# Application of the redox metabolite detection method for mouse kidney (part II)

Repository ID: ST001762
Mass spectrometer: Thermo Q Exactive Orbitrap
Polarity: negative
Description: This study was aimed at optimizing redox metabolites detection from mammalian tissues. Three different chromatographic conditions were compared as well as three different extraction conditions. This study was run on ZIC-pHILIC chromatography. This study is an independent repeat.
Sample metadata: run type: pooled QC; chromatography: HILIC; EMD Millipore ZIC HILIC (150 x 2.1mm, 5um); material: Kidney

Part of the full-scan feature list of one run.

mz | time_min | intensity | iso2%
91.022 | 0.13 | 7.5e5 | -
135.945 | 0.20 | 6.4e5 | -
121.029 | 0.20 | 5.9e5 | -
135.945 | 0.28 | 6.3e5 | -
94.981 | 0.33 | 6.9e6 | -
91.022 | 0.38 | 7.9e5 | -
135.971 | 0.40 | 6.1e5 | -
94.981 | 0.43 | 7.2e6 | -
91.022 | 0.50 | 7.7e5 | -
121.029 | 0.53 | 6.1e5 | -
100.986 | 0.55 | 9.2e5 | -
94.981 | 0.68 | 7.2e6 | -
91.022 | 0.68 | 8.5e5 | -
115.076 | 0.80 | 6.3e5 | -
94.981 | 0.93 | 7.4e6 | -
100.986 | 0.93 | 9.6e5 | -
91.022 | 0.93 | 7.9e5 | -
115.076 | 0.95 | 6.3e5 | -
100.985 | 1.13 | 9.7e5 | -
94.980 | 1.15 | 7.5e6 | -
115.076 | 1.15 | 6.1e5 | -
91.022 | 1.23 | 7.6e5 | -
100.985 | 1.25 | 9.7e5 | -
91.022 | 1.35 | 8.3e5 | -
94.981 | 1.40 | 7.6e6 | -
100.986 | 1.40 | 1.0e6 | -
135.971 | 1.40 | 5.9e5 | -
115.076 | 1.53 | 6.5e5 | -
91.022 | 1.58 | 8.8e5 | -
100.985 | 1.60 | 1.0e6 | -
94.981 | 1.75 | 8.2e6 | -
810.532 | 1.75 | 2.1e6 | 15
747.521 | 1.75 | 2.0e6 | 12
865.507 | 1.75 | 1.2e6 | 27
834.532 | 1.75 | 6.0e5 | 28
404.761 | 1.77 | 6.6e5 | -
100.986 | 1.78 | 1.3e6 | -
885.554 | 1.78 | 1.2e6 | 24
91.022 | 1.78 | 9.1e5 | -
782.502 | 1.78 | 7.4e5 | 18
766.544 | 1.80 | 8.6e5 | -
762.512 | 1.80 | 7.4e5 | -
764.527 | 1.82 | 8.9e5 | -
738.510 | 1.82 | 7.1e5 | 19
866.560 | 1.85 | 4.4e6 | 28
265.147 | 1.85 | 2.6e6 | 4
818.559 | 1.85 | 1.8e6 | -
298.943 | 1.85 | 1.7e6 | 5
325.184 | 1.85 | 1.2e6 | 6
311.168 | 1.85 | 1.1e6 | -
329.248 | 1.85 | 9.2e5 | 7
239.059 | 1.85 | 6.2e5 | -
283.264 | 1.87 | 9.9e6 | -
327.233 | 1.87 | 7.8e6 | 3
281.248 | 1.87 | 1.3e7 | 1
303.233 | 1.87 | 7.1e6 | 2
852.581 | 1.87 | 3.6e6 | 15
842.560 | 1.87 | 2.0e6 | -
305.248 | 1.87 | 1.1e6 | -
255.233 | 1.90 | 3.1e7 | 1
279.233 | 1.90 | 9.4e6 | -
422.996 | 1.90 | 9.2e6 | 7
379.006 | 1.90 | 3.4e6 | 7
253.217 | 1.90 | 3.2e6 | 6
277.217 | 1.90 | 7.9e5 | -
794.559 | 1.90 | 7.0e5 | -
333.013 | 1.90 | 6.1e5 | 9
374.245 | 1.92 | 3.7e6 | 4
227.201 | 1.92 | 1.8e6 | -
364.991 | 1.92 | 1.7e6 | -
350.975 | 1.92 | 7.3e5 | 8
153.997 | 1.92 | 6.8e5 | -
408.981 | 1.95 | 4.2e6 | 8
820.574 | 1.95 | 9.1e5 | 16
763.565 | 1.97 | 1.8e6 | -
761.549 | 1.97 | 8.2e5 | -
226.018 | 1.99 | 2.3e6 | 4
599.320 | 1.99 | 1.1e6 | 7
524.278 | 2.04 | 9.1e5 | 5
230.997 | 2.07 | 2.0e6 | 4
480.309 | 2.09 | 6.1e5 | -
584.357 | 2.09 | 3.9e6 | 6
201.023 | 2.09 | 1.5e6 | 5
452.278 | 2.09 | 7.0e5 | -
556.326 | 2.12 | 8.8e6 | -
580.326 | 2.12 | 1.4e6 | -
582.342 | 2.12 | 1.1e6 | -
212.002 | 2.12 | 7.3e5 | -
321.044 | 2.12 | 7.1e5 | 2
121.029 | 2.12 | 6.9e5 | -
171.139 | 2.14 | 4.1e6 | -
165.041 | 2.14 | 6.4e5 | -
557.330 | 2.16 | 2.4e6 | 4
143.108 | 2.19 | 1.9e6 | -
409.236 | 2.19 | 1.3e6 | -
91.022 | 2.34 | 8.6e5 | -
115.076 | 2.39 | 8.1e5 | -
94.981 | 2.41 | 8.7e6 | -
172.098 | 2.41 | 3.4e6 | -
155.986 | 2.44 | 2.4e6 | 30
